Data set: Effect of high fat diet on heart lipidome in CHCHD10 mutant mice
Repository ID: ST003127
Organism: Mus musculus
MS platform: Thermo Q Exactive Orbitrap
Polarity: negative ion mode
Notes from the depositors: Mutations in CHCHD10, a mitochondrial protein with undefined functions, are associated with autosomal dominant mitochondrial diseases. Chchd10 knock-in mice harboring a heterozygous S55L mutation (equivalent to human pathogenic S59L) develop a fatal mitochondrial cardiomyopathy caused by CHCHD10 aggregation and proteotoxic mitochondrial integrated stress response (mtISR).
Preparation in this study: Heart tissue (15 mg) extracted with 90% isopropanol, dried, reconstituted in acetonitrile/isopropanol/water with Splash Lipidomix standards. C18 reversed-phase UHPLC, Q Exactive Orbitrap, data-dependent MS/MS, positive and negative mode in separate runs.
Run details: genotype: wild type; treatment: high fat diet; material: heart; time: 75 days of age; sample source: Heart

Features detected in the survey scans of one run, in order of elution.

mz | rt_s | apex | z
541.2322 | 348 | 9.0e4 | -
582.1902 | 348 | 8.2e4 | -
581.2514 | 348 | 6.4e4 | -
390.8711 | 348 | 5.2e4 | -
635.2221 | 348 | 5.1e4 | -
552.3313 | 349 | 2.2e5 | 1
603.2331 | 349 | 1.2e5 | 1
613.2319 | 349 | 9.9e4 | 1
687.2362 | 349 | 6.3e4 | -
681.2194 | 349 | 5.7e4 | 1
636.2386 | 349 | 5.4e4 | -
583.1972 | 349 | 5.1e4 | 1
388.2532 | 350 | 5.5e5 | 1
519.2668 | 350 | 1.1e5 | -
592.3285 | 351 | 3.4e5 | 1
546.2861 | 351 | 2.8e5 | 1
565.3093 | 351 | 1.3e5 | 1
417.2113 | 351 | 5.5e4 | 1
243.1967 | 352 | 6.0e5 | 1
502.2950 | 352 | 3.0e5 | 1
311.1836 | 352 | 8.0e4 | 1
656.2530 | 352 | 7.3e4 | 1
646.2535 | 352 | 7.2e4 | 1
255.2331 | 352 | 6.2e4 | -
594.2827 | 354 | 5.0e5 | 1
611.2729 | 354 | 1.9e5 | 1
662.2703 | 354 | 1.5e5 | 1
624.2710 | 354 | 7.8e4 | 1
548.3368 | 354 | 7.2e4 | 1
610.2563 | 354 | 5.9e4 | -
584.2544 | 354 | 5.3e4 | -
730.2573 | 354 | 5.0e4 | 1
555.3478 | 355 | 9.1e4 | -
480.3101 | 356 | 2.2e5 | 1
592.3027 | 356 | 1.4e5 | -
530.3028 | 356 | 1.2e5 | -
558.3249 | 356 | 8.4e4 | 1
1021.6276 | 356 | 8.1e4 | 1
608.3192 | 357 | 5.0e5 | 1
535.3048 | 357 | 4.4e5 | 1
676.3064 | 357 | 1.5e5 | 1
624.2932 | 357 | 6.4e4 | -
670.2901 | 357 | 5.9e4 | 1
660.2903 | 357 | 5.4e4 | 1
744.2939 | 357 | 5.3e4 | -
473.2831 | 358 | 6.4e5 | 1
464.2787 | 358 | 6.4e4 | 1
623.1655 | 360 | 5.2e4 | 1
684.3508 | 361 | 1.7e5 | 1
618.3439 | 361 | 1.1e5 | -
274.1452 | 361 | 8.8e4 | -
633.3530 | 361 | 8.8e4 | -
283.1102 | 361 | 5.8e4 | -
409.2366 | 362 | 6.8e4 | 1
235.9263 | 362 | 5.6e4 | -
281.2487 | 363 | 7.9e4 | 1
488.3596 | 364 | 1.6e5 | -
719.3140 | 364 | 1.1e5 | 1
770.3094 | 364 | 9.4e4 | -
585.3050 | 364 | 8.3e4 | -
590.3808 | 364 | 6.6e4 | -
1047.6428 | 364 | 5.0e4 | 1
702.3221 | 365 | 4.0e5 | 1
556.3177 | 365 | 3.7e5 | -
618.3181 | 365 | 3.2e5 | -
1087.6942 | 365 | 2.7e5 | 1
650.3083 | 365 | 2.0e5 | -
651.3264 | 365 | 1.9e5 | 1
696.3056 | 365 | 1.3e5 | 1
1155.6829 | 365 | 1.2e5 | -
686.3058 | 365 | 1.2e5 | -
554.2890 | 365 | 1.1e5 | 1
764.2927 | 365 | 1.0e5 | 1
718.2949 | 365 | 8.5e4 | -
572.3844 | 365 | 8.2e4 | -
711.2700 | 365 | 7.8e4 | -
714.2771 | 365 | 7.1e4 | 1
754.2941 | 365 | 6.5e4 | -
513.3693 | 365 | 5.4e4 | -
610.3735 | 365 | 5.2e4 | -
506.3255 | 367 | 5.8e5 | 1
299.2591 | 367 | 2.5e5 | 1
1197.6565 | 367 | 9.6e4 | -
545.2828 | 367 | 9.0e4 | -
528.2708 | 367 | 6.0e4 | -
666.2769 | 367 | 5.6e4 | -
690.0051 | 367 | 5.5e4 | -
1129.6672 | 368 | 3.3e5 | 1
1078.6699 | 368 | 1.8e5 | -
572.3009 | 368 | 1.5e5 | -
955.6154 | 368 | 1.0e5 | -
628.3480 | 368 | 8.8e4 | -
1119.6259 | 369 | 2.3e5 | 1
660.2903 | 369 | 2.1e5 | 1
1557.0084 | 369 | 1.9e5 | 1
686.2604 | 369 | 1.6e5 | -
555.3104 | 369 | 1.6e5 | -
738.2767 | 369 | 1.3e5 | 1
834.5332 | 369 | 1.1e5 | -
619.3403 | 369 | 1.0e5 | -
1239.6252 | 369 | 8.6e4 | -
452.2784 | 370 | 6.9e5 | 1
532.2984 | 370 | 4.1e5 | 1
688.2616 | 370 | 2.1e5 | -
685.2538 | 370 | 2.1e5 | -
1598.9813 | 370 | 1.8e5 | -
509.3058 | 370 | 1.1e5 | -
255.2326 | 370 | 9.9e4 | -
690.2566 | 370 | 9.4e4 | -
376.2526 | 370 | 9.0e4 | -
277.1226 | 370 | 8.4e4 | -
489.3620 | 370 | 5.0e4 | -
1052.6541 | 371 | 6.0e5 | 1
624.2919 | 371 | 5.1e5 | -
1171.6393 | 371 | 3.1e5 | 1
1025.6345 | 371 | 3.1e5 | 1
1087.6355 | 371 | 3.0e5 | 1
584.3581 | 371 | 2.6e5 | 1
1547.9847 | 371 | 2.1e5 | 1
1165.6207 | 371 | 1.9e5 | 1
1466.9725 | 371 | 1.4e5 | -
1093.6214 | 371 | 1.1e5 | 1
727.2639 | 371 | 8.5e4 | -
1187.6122 | 371 | 8.1e4 | -
584.3208 | 371 | 8.0e4 | -
540.2967 | 372 | 6.5e5 | 1
670.2889 | 372 | 4.3e5 | 1
293.1759 | 372 | 2.6e5 | -
692.2804 | 372 | 1.7e5 | -
654.3112 | 372 | 1.3e5 | -
820.5174 | 372 | 1.1e5 | -
600.2877 | 372 | 1.1e5 | -
1155.6203 | 372 | 1.1e5 | 1
744.2941 | 372 | 1.0e5 | 1
681.4108 | 372 | 9.7e4 | -
728.2735 | 372 | 8.2e4 | -
1233.6072 | 372 | 7.5e4 | -
676.3059 | 374 | 6.6e5 | 1
625.3112 | 374 | 2.7e5 | -
598.2885 | 374 | 2.1e5 | -
1023.6415 | 374 | 1.5e5 | -
1188.6227 | 374 | 1.4e5 | -
694.9943 | 374 | 1.2e5 | -
689.2639 | 374 | 9.2e4 | -
693.2942 | 374 | 8.7e4 | -
806.2646 | 374 | 7.0e4 | -
337.1997 | 375 | 1.6e5 | -
1566.9654 | 375 | 8.5e4 | -
764.5467 | 375 | 7.9e4 | -
325.2748 | 376 | 3.7e5 | 1
1136.7105 | 376 | 3.5e5 | 1
1085.7133 | 376 | 1.7e5 | 1
1204.6975 | 376 | 1.1e5 | -
354.1899 | 376 | 1.1e5 | -
1058.6951 | 376 | 7.8e4 | -
422.2681 | 376 | 7.7e4 | -
514.3742 | 377 | 6.6e5 | 1
563.3619 | 377 | 5.2e5 | 1
709.3659 | 377 | 2.8e5 | 1
657.3525 | 377 | 2.2e5 | -
658.3699 | 377 | 1.7e5 | -
703.3501 | 377 | 1.5e5 | -
640.3719 | 377 | 1.2e5 | -
725.3404 | 377 | 8.9e4 | -
721.3215 | 377 | 7.7e4 | 1
1152.6872 | 377 | 7.5e4 | -
726.3542 | 377 | 7.0e4 | -
1121.6945 | 377 | 5.6e4 | -
1101.7825 | 378 | 6.4e5 | 1
625.3620 | 378 | 4.0e5 | 1
484.3315 | 378 | 3.3e5 | -
639.3449 | 378 | 3.1e5 | 1
1013.7299 | 378 | 2.4e5 | 1
1006.6862 | 378 | 1.9e5 | -
1169.7697 | 378 | 1.7e5 | 1
1111.7287 | 378 | 1.2e5 | 1
631.3496 | 378 | 1.0e5 | -
777.3522 | 378 | 9.9e4 | -
1230.7141 | 378 | 9.1e4 | 1
1118.7713 | 378 | 8.6e4 | -
771.3363 | 378 | 8.4e4 | -
719.3139 | 378 | 7.7e4 | -
288.2920 | 378 | 7.6e4 | -
571.3778 | 378 | 6.7e4 | -
599.2972 | 378 | 6.7e4 | -
711.2713 | 378 | 6.1e4 | -
582.3620 | 378 | 6.0e4 | -
573.7525 | 378 | 5.4e4 | -
689.0049 | 378 | 5.2e4 | -
556.3187 | 379 | 3.9e5 | -
1087.6943 | 379 | 3.8e5 | 1
1162.7256 | 379 | 2.1e5 | 1
650.3076 | 379 | 1.7e5 | -
1155.6836 | 379 | 1.5e5 | 1
497.2888 | 379 | 1.5e5 | -
693.3479 | 379 | 9.6e4 | -
610.3357 | 379 | 9.4e4 | -
718.2947 | 379 | 5.4e4 | -
618.3184 | 380 | 2.9e5 | -
483.2900 | 380 | 2.3e5 | 1
660.3498 | 380 | 1.2e5 | 1
686.3048 | 380 | 1.1e5 | -
999.6417 | 380 | 7.9e4 | 1
1093.7335 | 380 | 6.8e4 | -
1105.6876 | 380 | 6.3e4 | -
1114.6524 | 380 | 6.1e4 | -
980.6711 | 382 | 4.3e5 | 1
702.3215 | 382 | 2.3e5 | 1
529.2955 | 382 | 1.9e5 | -
597.2830 | 382 | 1.6e5 | -
696.3046 | 382 | 1.5e5 | 1
651.3256 | 382 | 1.4e5 | -
936.5767 | 382 | 1.3e5 | -
770.3080 | 382 | 9.5e4 | -
764.2926 | 382 | 8.6e4 | -
624.3060 | 382 | 5.8e4 | -
1116.6461 | 382 | 5.1e4 | -
973.6271 | 383 | 6.8e5 | 1
519.2664 | 383 | 3.9e5 | -
947.6117 | 383 | 2.6e5 | 1
1041.6139 | 383 | 1.5e5 | 1
1048.6589 | 383 | 1.1e5 | 1
255.2323 | 383 | 1.1e5 | -
420.2508 | 383 | 6.5e4 | -
714.2767 | 383 | 6.4e4 | 1
595.3050 | 383 | 5.8e4 | -
713.3510 | 383 | 5.2e4 | -
537.2568 | 384 | 4.8e5 | 1
905.5650 | 384 | 3.4e5 | 1
588.2536 | 384 | 2.8e5 | 1
550.2561 | 384 | 2.0e5 | 1
927.5471 | 384 | 1.6e5 | 1
582.2369 | 384 | 1.4e5 | -
536.2393 | 384 | 1.4e5 | -
572.2376 | 384 | 1.3e5 | 1
510.2374 | 384 | 1.2e5 | -
604.2279 | 384 | 8.5e4 | -
650.2242 | 384 | 8.5e4 | -
1072.6060 | 384 | 7.5e4 | -
605.2449 | 384 | 7.3e4 | -
1015.5984 | 384 | 6.9e4 | -
553.2306 | 384 | 6.5e4 | -
1109.6027 | 384 | 6.4e4 | -
540.3889 | 384 | 6.3e4 | -
552.2040 | 384 | 5.6e4 | -
656.2414 | 385 | 7.1e4 | -
704.2976 | 385 | 5.6e4 | -
351.2904 | 385 | 5.2e4 | -
556.3021 | 385 | 5.1e4 | -
687.3068 | 386 | 1.4e5 | 1
363.2154 | 386 | 9.2e4 | -
380.2058 | 386 | 6.6e4 | -
558.3252 | 386 | 5.3e4 | -
733.3491 | 386 | 5.0e4 | -
976.4032 | 387 | 6.2e4 | 1
938.6247 | 389 | 2.7e5 | 1
960.6059 | 389 | 1.4e5 | 1
393.2416 | 389 | 1.3e5 | 1
586.2898 | 389 | 9.1e4 | -
574.3167 | 389 | 8.7e4 | -
1074.6735 | 389 | 6.6e4 | -
1105.6650 | 389 | 6.2e4 | 1
409.3074 | 389 | 5.0e4 | -
621.3123 | 390 | 5.5e5 | 1
615.2960 | 390 | 2.9e5 | 1
569.2975 | 390 | 2.6e5 | -
605.2974 | 390 | 2.3e5 | -
1006.6869 | 390 | 2.3e5 | 1
531.3474 | 390 | 2.2e5 | 1
689.3007 | 390 | 1.9e5 | 1
543.2965 | 390 | 1.8e5 | 1
552.3186 | 390 | 1.6e5 | -
637.2876 | 390 | 1.5e5 | -
638.3051 | 390 | 1.4e5 | -
1013.7306 | 390 | 1.3e5 | 1
585.2626 | 390 | 1.3e5 | -
1078.6408 | 390 | 1.3e5 | -
283.1099 | 390 | 8.3e4 | -
630.2618 | 390 | 7.9e4 | -
1091.6413 | 390 | 7.7e4 | -
931.5807 | 390 | 7.7e4 | 1
673.2842 | 390 | 7.0e4 | -
611.2846 | 390 | 6.3e4 | -
705.2741 | 390 | 6.1e4 | -
584.3586 | 390 | 5.9e4 | -
757.2869 | 390 | 5.2e4 | -
634.8816 | 390 | 5.0e4 | -
993.6657 | 391 | 6.5e5 | 1
447.0924 | 391 | 5.2e5 | 1
583.3151 | 391 | 4.6e5 | 1
401.0865 | 391 | 3.6e5 | 1
970.6775 | 391 | 1.8e5 | -
1061.6509 | 391 | 1.5e5 | -
329.0470 | 391 | 1.4e5 | -
1002.5951 | 391 | 1.2e5 | -
1009.6401 | 391 | 1.1e5 | 1
999.6421 | 391 | 1.1e5 | -
1071.5980 | 391 | 1.1e5 | -
288.2921 | 391 | 1.0e5 | -
1084.5969 | 391 | 7.3e4 | -
650.9497 | 391 | 6.4e4 | 1
608.2527 | 392 | 1.6e5 | 1
1054.6087 | 392 | 1.5e5 | -
626.2659 | 392 | 1.5e5 | 1
963.6311 | 392 | 1.2e5 | -
483.3251 | 392 | 1.1e5 | -
281.2482 | 392 | 1.0e5 | -
992.6597 | 392 | 9.5e4 | -
682.2562 | 392 | 9.1e4 | -
1472.9662 | 392 | 8.8e4 | -
619.2225 | 392 | 7.9e4 | -
677.3655 | 392 | 7.4e4 | -
631.2609 | 392 | 7.0e4 | -
579.2459 | 392 | 6.5e4 | -
633.2688 | 392 | 5.6e4 | 1
587.2633 | 392 | 5.0e4 | -
957.5940 | 393 | 5.4e5 | 1
563.2724 | 393 | 5.3e5 | 1
1465.9700 | 393 | 3.5e5 | -
576.2719 | 393 | 2.4e5 | 1
504.3097 | 393 | 2.4e5 | 1
979.5778 | 393 | 2.2e5 | 1
562.2545 | 393 | 1.7e5 | -
536.2531 | 393 | 1.2e5 | -
578.2190 | 393 | 8.2e4 | -
623.2172 | 393 | 7.9e4 | -
614.2691 | 394 | 2.8e5 | 1
964.6795 | 394 | 1.5e5 | 1
598.2531 | 394 | 1.4e5 | -
660.3496 | 394 | 6.1e4 | -
464.3151 | 396 | 4.1e5 | 1
957.6345 | 396 | 2.3e5 | 1
1107.6483 | 396 | 1.5e5 | 1
1085.6654 | 396 | 1.4e5 | 1
691.3768 | 396 | 1.4e5 | 1
567.3245 | 396 | 1.1e5 | -
699.2455 | 396 | 1.1e5 | -
576.3088 | 396 | 1.0e5 | -
676.2391 | 396 | 7.5e4 | -
1032.6621 | 396 | 6.9e4 | -
1079.6226 | 396 | 6.7e4 | -
594.3442 | 397 | 3.6e5 | 1
231.9317 | 397 | 2.3e5 | -
1100.6035 | 397 | 1.9e5 | 1
683.2829 | 397 | 1.5e5 | -
660.3119 | 397 | 1.4e5 | -
698.2391 | 397 | 1.3e5 | -
580.3618 | 397 | 8.3e4 | -
568.3264 | 397 | 7.2e4 | -
608.2968 | 397 | 6.4e4 | -
390.8707 | 397 | 5.3e4 | -
645.3353 | 398 | 5.3e5 | 1
592.3244 | 398 | 4.8e5 | 1
684.2989 | 398 | 3.3e5 | 1
735.2962 | 398 | 3.1e5 | 1
1199.6497 | 398 | 2.2e5 | 1
729.2787 | 398 | 1.4e5 | 1
514.3069 | 398 | 1.2e5 | -
1221.6306 | 398 | 1.2e5 | 1
657.2801 | 398 | 1.0e5 | -
1079.6673 | 398 | 8.6e4 | -
609.3193 | 398 | 8.1e4 | -
751.2695 | 398 | 7.9e4 | -
697.2897 | 398 | 6.4e4 | -
767.2342 | 398 | 5.5e4 | -
700.2729 | 398 | 5.2e4 | -
719.2798 | 399 | 1.4e5 | 1
803.2833 | 399 | 1.2e5 | -
511.3046 | 399 | 1.0e5 | -
752.2857 | 399 | 8.0e4 | -
695.4296 | 399 | 5.8e4 | -
787.2679 | 399 | 5.4e4 | -
797.2652 | 399 | 5.3e4 | -
248.9218 | 399 | 5.2e4 | -
557.3634 | 400 | 1.5e5 | 1
698.2874 | 402 | 6.3e5 | 1
681.2971 | 402 | 1.5e5 | 1
671.2682 | 402 | 9.4e4 | 1
595.3204 | 402 | 5.1e4 | -
459.2948 | 404 | 5.6e4 | -
550.3522 | 405 | 6.6e5 | 1
390.2689 | 405 | 6.2e5 | 1
618.3401 | 405 | 7.8e4 | 1
504.3105 | 406 | 3.2e5 | 1
521.2830 | 406 | 2.5e5 | 1
485.3069 | 406 | 1.0e5 | 1
531.3117 | 406 | 9.9e4 | 1
543.3422 | 406 | 5.9e4 | -
622.3362 | 407 | 1.3e5 | 1
621.3356 | 407 | 9.8e4 | -
307.2647 | 407 | 7.0e4 | 1
571.3375 | 407 | 5.7e4 | 1
593.3411 | 410 | 2.0e5 | -
603.3696 | 410 | 6.6e4 | 1
620.3594 | 412 | 5.6e5 | 1
580.3626 | 412 | 6.6e4 | 1
671.3562 | 412 | 6.5e4 | 1
520.2453 | 414 | 1.5e5 | -
562.2293 | 414 | 6.3e4 | 1
657.2389 | 414 | 5.6e4 | 1
